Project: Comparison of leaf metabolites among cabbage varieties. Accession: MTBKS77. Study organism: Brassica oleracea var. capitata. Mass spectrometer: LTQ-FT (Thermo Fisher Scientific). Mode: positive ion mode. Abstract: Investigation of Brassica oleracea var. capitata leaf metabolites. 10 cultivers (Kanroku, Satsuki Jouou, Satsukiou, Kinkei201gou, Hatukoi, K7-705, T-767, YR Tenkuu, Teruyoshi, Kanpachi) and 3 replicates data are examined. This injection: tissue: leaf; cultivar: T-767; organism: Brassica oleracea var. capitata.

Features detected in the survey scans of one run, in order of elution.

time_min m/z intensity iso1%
0.39 235.180 1.3e5 21
0.39 311.995 5.3e4 -
0.75 311.995 5.2e4 21
0.84 376.038 5.0e4 -
1.50 308.001 1.8e5 -
1.50 376.038 5.0e4 -
1.63 235.180 1.3e5 -
1.70 311.995 6.0e4 -
1.70 378.035 4.6e4 13
1.73 308.000 2.4e5 14
1.73 235.180 1.6e5 2
2.24 378.035 4.2e4 -
2.72 311.995 4.9e4 -
3.02 235.180 1.3e5 -
3.59 235.180 1.3e5 -
3.59 311.995 4.8e4 17
3.80 235.180 1.2e5 16
3.90 376.038 4.4e4 -
4.26 235.180 1.1e5 20
5.45 235.180 1.2e5 -
5.70 235.180 1.1e5 20
6.13 609.296 4.0e6 -
6.13 235.183 1.3e6 -
6.13 810.457 7.1e5 90
6.13 378.034 6.8e4 -
6.21 381.079 1.5e5 -
6.21 204.087 4.3e4 -
6.28 325.117 1.7e5 -
6.28 325.119 5.2e4 -
6.30 235.181 7.8e4 -
6.30 1189.433 5.1e4 -
6.30 380.032 4.7e4 -
6.37 361.152 6.2e4 -
6.40 276.119 3.6e5 -
6.40 381.079 3.3e5 -
6.40 618.234 3.0e5 22
6.40 494.153 1.7e5 25
6.40 489.191 9.2e4 36
6.40 276.117 8.0e4 -
6.40 724.198 5.2e4 -
6.40 432.171 5.2e4 -
6.40 276.114 4.8e4 -
6.42 458.186 3.5e5 21
6.42 702.234 5.4e4 -
6.42 458.173 4.8e4 -
6.45 702.265 3.1e5 25
6.45 1044.382 1.4e5 42
6.45 685.239 1.0e5 -
6.45 522.202 9.4e4 -
6.45 1065.310 7.5e4 -
6.45 503.208 7.5e4 -
6.45 343.123 6.5e4 -
6.45 1386.494 6.3e4 43
6.45 490.170 6.2e4 -
6.45 490.161 5.7e4 -
6.45 360.153 5.6e4 -
6.45 543.132 5.3e4 -
6.45 832.292 4.6e4 -
6.48 360.150 5.4e5 16
6.48 490.176 4.0e5 13
6.48 489.192 9.7e4 30
6.48 360.146 7.8e4 -
6.48 381.070 4.7e4 -
6.50 264.071 2.4e5 13
6.50 723.195 1.7e5 -
6.50 382.082 4.8e4 -
6.50 475.177 4.3e4 -
6.53 504.192 4.0e5 25
6.53 325.113 1.6e5 -
6.53 264.069 5.3e4 20
6.53 606.187 4.6e4 -
6.53 264.066 4.2e4 25
6.53 222.097 4.2e4 -
6.57 235.181 1.1e5 26
6.57 623.213 7.3e4 -
6.57 677.179 7.3e4 -
6.57 644.143 4.5e4 -
6.60 378.035 2.3e5 14
6.63 235.180 1.4e5 20
6.68 380.032 7.4e4 25
6.73 266.232 4.4e4 -
6.76 242.087 1.3e5 -
6.76 263.016 1.0e5 -
6.81 378.035 2.6e5 -
6.86 344.083 1.1e5 -
6.89 541.118 8.5e5 -
6.89 555.134 3.2e5 -
6.89 342.139 1.0e5 -
6.89 159.111 9.7e4 -
6.89 235.178 4.4e4 -
6.93 308.091 2.0e5 -
6.93 366.285 7.0e4 -
6.93 378.026 4.4e4 -
7.16 810.398 5.4e4 -
7.19 235.180 1.6e5 -
7.22 377.041 5.8e4 -
7.30 376.029 5.0e4 -
7.30 379.038 4.2e4 -
7.57 266.232 5.0e4 -
7.75 379.038 4.3e4 -
7.78 1119.724 5.6e4 -
7.93 377.041 4.9e4 -
8.01 210.061 7.8e4 -
8.14 437.972 5.1e4 -
8.40 235.180 1.4e5 21
8.88 1118.720 8.4e4 -
10.04 308.088 1.5e5 -
10.04 308.085 1.1e5 -
10.15 437.971 6.7e4 -
10.20 409.019 8.7e4 -
10.22 438.980 7.7e4 -
10.25 210.061 1.8e5 -
10.25 402.087 8.3e4 15
10.30 210.061 1.2e5 -
10.82 259.092 7.0e4 -
10.82 171.076 4.8e4 -
11.21 307.083 5.8e4 -
11.67 173.128 1.1e5 -
11.70 377.041 4.9e4 20
11.94 377.041 5.0e4 -
12.01 132.101 4.4e4 -
12.04 173.128 5.1e5 13
12.07 173.128 5.4e5 13
12.07 173.126 1.2e5 -
12.07 173.127 1.1e5 -
12.07 132.102 9.8e4 -
12.07 384.222 7.9e4 -
12.07 380.300 6.4e4 -
12.07 609.269 6.2e4 -
12.07 1495.754 4.4e4 -
12.10 1232.789 5.2e4 68
12.13 263.142 2.7e5 -
12.13 263.140 6.9e4 -
12.13 263.138 4.6e4 -
12.20 313.121 1.8e5 -
12.20 182.081 1.5e5 -
12.20 223.108 1.5e5 -
12.20 434.201 6.6e4 -
12.20 313.119 5.6e4 -
12.22 377.041 4.2e4 -
12.47 380.300 4.5e4 -
12.50 384.222 9.2e5 15
12.50 173.128 5.0e5 11
12.50 384.218 1.7e5 20
12.50 384.213 1.5e5 14
12.50 173.126 1.0e5 -
12.50 173.127 9.1e4 -
12.50 270.154 6.2e4 -
12.50 132.102 5.0e4 -
12.50 416.194 4.4e4 -
12.52 384.227 5.8e4 -
12.60 173.129 1.6e5 -
12.76 270.154 9.1e4 21
12.79 270.154 3.3e5 6
12.79 505.248 2.1e5 -
12.79 253.128 1.7e5 -
12.79 235.180 1.5e5 -
12.79 270.150 7.0e4 -
12.79 253.126 4.5e4 -
12.93 342.140 7.5e4 -
13.27 235.180 1.8e5 21
13.30 540.612 4.1e4 -
13.38 377.041 5.0e4 -
13.54 508.148 4.6e4 25
13.59 469.353 4.9e4 49
13.71 325.139 5.5e5 15
13.71 325.136 1.1e5 15
13.71 325.132 7.6e4 -
13.74 266.232 4.2e4 -
13.77 379.038 4.2e4 -
14.19 377.041 5.6e4 -
14.22 236.184 4.5e4 -
14.43 428.191 4.9e4 -
14.46 412.196 1.4e5 -
14.46 506.186 5.9e4 -
14.59 630.141 5.4e4 -
14.62 311.142 2.3e5 15
14.62 207.113 1.4e5 19
14.62 166.087 9.1e4 -
14.62 1266.771 5.9e4 77
14.62 311.140 5.8e4 -
14.64 207.113 1.1e6 13
14.64 166.086 7.0e5 8
14.64 166.085 1.4e5 -
14.64 795.221 4.9e4 -
14.67 166.086 7.1e5 8
14.67 207.110 1.9e5 14
14.67 166.084 1.5e5 -
14.79 471.103 6.5e5 22
14.79 471.089 8.8e4 -
14.79 207.113 6.7e4 -
14.79 442.206 5.0e4 -
14.86 482.089 9.9e4 -
14.86 385.106 5.5e4 -
14.92 236.184 4.2e4 -
15.06 442.207 3.4e5 25
15.06 442.201 5.5e4 -
15.06 442.194 5.5e4 22
15.11 220.118 6.3e4 -
15.14 379.038 5.0e4 -
15.20 354.078 2.2e5 12
15.20 354.075 4.5e4 -
15.20 266.232 4.4e4 -
15.31 236.184 4.3e4 -
15.40 503.186 5.2e4 -
15.40 379.038 4.3e4 15
15.43 472.217 2.5e5 17
15.46 472.212 4.1e4 -
15.66 810.397 5.0e4 -
15.74 485.119 2.3e5 15
15.77 236.184 4.7e4 -
15.93 540.612 4.5e4 87
15.97 256.175 5.7e4 -
16.28 810.414 1.9e5 -
16.28 378.026 4.8e4 -
16.45 236.184 5.3e4 -
16.48 448.193 8.9e4 28
16.56 266.232 5.0e4 -
16.59 355.102 4.8e5 17
16.59 355.099 9.6e4 -
16.59 355.094 7.0e4 17
16.59 726.223 5.8e4 -
16.94 235.180 2.4e5 -
16.97 1123.676 4.8e4 75
17.00 205.096 2.7e5 21
17.00 205.093 4.4e4 -
17.02 205.094 1.3e5 -
17.05 205.097 6.2e5 9
17.05 246.123 2.9e5 17
17.05 246.122 9.1e4 -
17.05 246.119 5.1e4 -
17.08 857.248 2.5e5 -
17.08 857.229 5.2e4 -
17.13 653.157 4.9e5 31
17.13 670.184 1.9e5 33
17.13 653.130 6.4e4 -
17.13 1118.245 4.5e4 -
17.22 466.094 1.0e6 16
17.22 817.172 3.7e5 31
17.22 483.121 2.2e5 21
17.22 1101.695 2.2e5 70
17.22 369.108 1.9e5 -
17.22 914.156 1.7e5 35
17.22 449.068 1.7e5 13
17.22 931.182 1.6e5 35
17.22 369.102 1.3e5 19
17.22 834.199 1.3e5 42
17.22 817.130 6.6e4 29
17.22 1057.341 5.8e4 56
17.25 369.111 8.0e5 18
17.25 817.155 8.4e4 33
17.25 544.014 5.4e4 27
17.25 897.129 5.0e4 -
17.36 236.184 5.8e4 -
17.56 566.207 2.7e5 24
17.56 266.232 4.8e4 15
17.56 351.166 4.6e4 -
17.61 1124.679 4.1e4 35
17.64 702.296 1.2e5 32
17.64 376.029 6.6e4 -
17.64 319.151 6.5e4 -
17.73 876.259 7.7e4 44
17.94 531.170 4.4e4 -
18.01 236.184 5.6e4 -
18.14 407.105 9.0e4 -
18.17 379.038 5.8e4 -
18.17 540.611 4.4e4 -
18.20 386.050 1.5e5 -
18.20 404.155 6.3e4 -
18.20 469.353 4.5e4 48
18.34 339.107 1.3e5 20
18.44 318.156 6.7e5 21
18.44 318.153 1.3e5 31
18.44 318.149 1.3e5 31
18.47 236.184 6.0e4 -
18.47 441.099 5.5e4 -
18.49 355.102 1.5e5 18
18.49 876.259 7.6e4 49
18.59 387.128 4.5e4 -
18.62 700.280 2.0e5 34
18.65 400.124 4.7e4 -
18.71 513.131 8.8e4 -
18.76 399.122 7.4e5 18
18.76 496.105 6.9e5 22
18.76 877.193 1.8e5 39
18.76 399.118 1.2e5 -
18.76 479.078 1.1e5 -
18.76 974.176 1.1e5 -
18.76 399.111 9.8e4 17
18.76 991.203 5.9e4 -
18.76 1087.351 5.6e4 48
18.87 470.104 1.0e5 -
18.90 387.127 6.1e4 28
18.90 266.232 5.0e4 -
18.93 457.127 1.9e5 -
18.97 378.035 3.9e5 -
18.97 613.126 1.6e5 -
18.97 620.269 4.4e4 -
19.03 332.171 6.1e4 -
19.11 633.202 1.0e5 -
19.14 476.227 8.6e4 -
19.17 469.353 4.9e4 41
19.20 235.180 2.7e5 -
19.20 663.212 1.0e5 -
19.20 904.308 7.4e4 -
19.26 310.158 5.8e4 -
19.26 266.232 4.8e4 -
19.29 538.191 6.7e4 -
19.33 310.165 7.0e5 16
19.33 310.162 1.2e5 22
19.33 310.158 9.6e4 26
19.36 556.105 5.5e5 18
19.36 404.155 4.3e5 -
19.36 790.276 1.7e5 38
19.36 404.151 6.3e4 -
19.36 773.249 4.1e4 -
19.48 387.201 1.3e5 14
19.51 266.232 5.3e4 -
19.56 236.184 4.8e4 -
19.63 469.353 5.0e4 -
19.75 235.180 2.9e5 -
19.83 1082.316 8.1e4 48
19.93 236.184 6.6e4 -
19.99 876.259 7.9e4 -
20.14 235.180 2.9e5 -
20.34 236.184 6.3e4 -
20.40 308.106 1.3e5 -
20.43 772.265 1.1e5 35
20.46 251.085 2.1e5 13
20.46 560.269 7.8e4 -
20.46 251.083 5.1e4 -
20.54 455.108 6.1e4 -
20.57 496.105 4.9e4 -
20.64 236.184 6.3e4 -
20.70 418.020 4.3e4 -
20.98 437.154 8.0e4 -
21.01 437.148 9.8e5 19
21.01 437.144 1.5e5 12
21.01 437.136 1.3e5 -
21.06 839.260 7.2e4 -
21.12 235.180 3.3e5 -
21.12 869.271 1.1e5 38
21.23 235.183 4.3e4 -
21.30 602.264 4.6e4 -
21.33 737.228 4.2e4 -
21.39 236.184 6.8e4 -
21.50 467.156 5.0e4 -
21.53 236.184 6.8e4 -
21.57 467.159 2.6e5 30
21.86 379.038 6.6e4 -
22.03 380.032 1.3e5 -
22.07 469.353 5.0e4 -
22.26 164.020 5.4e4 -
22.32 236.184 6.9e4 -
22.46 697.233 4.2e4 -
22.49 378.035 4.2e5 -
22.63 378.039 4.5e4 -
22.66 310.067 1.3e5 23
22.71 496.131 5.6e5 21
22.71 469.120 1.5e5 28
22.71 496.125 7.2e4 -
22.74 235.180 3.2e5 -
22.91 411.138 5.2e4 -
22.94 323.123 4.7e5 20
22.94 306.097 4.5e5 15
22.94 628.213 2.2e5 30
22.94 323.121 1.1e5 16
22.94 611.186 1.0e5 37
22.94 306.094 9.2e4 -
22.94 323.117 7.5e4 -
22.94 306.091 7.0e4 21
22.97 914.371 9.2e4 52
22.97 394.113 7.8e4 22
23.00 411.139 9.2e4 19
23.08 469.353 4.8e4 -
23.08 540.946 4.5e4 54
23.08 320.112 4.4e4 -
23.13 494.116 8.2e4 -
23.13 225.148 4.7e4 -
23.19 235.180 3.1e5 -
23.31 531.170 1.5e6 25
23.31 772.265 5.5e5 39
23.31 772.228 9.1e4 30
23.31 772.250 7.5e4 36
23.31 379.038 7.0e4 13
23.31 266.233 4.7e4 -
23.38 336.107 1.7e5 15
23.38 236.184 7.1e4 -
23.41 353.134 1.9e5 -
23.41 408.071 5.5e4 -
23.41 353.131 4.3e4 -
23.44 391.045 1.8e5 15
23.47 526.142 5.0e4 -
23.51 235.180 3.2e5 17
23.65 501.160 1.2e5 20
23.65 742.255 9.7e4 46
23.65 475.180 4.8e4 -
23.74 723.212 4.2e4 -
23.74 378.039 4.1e4 -
23.77 540.946 4.7e4 -
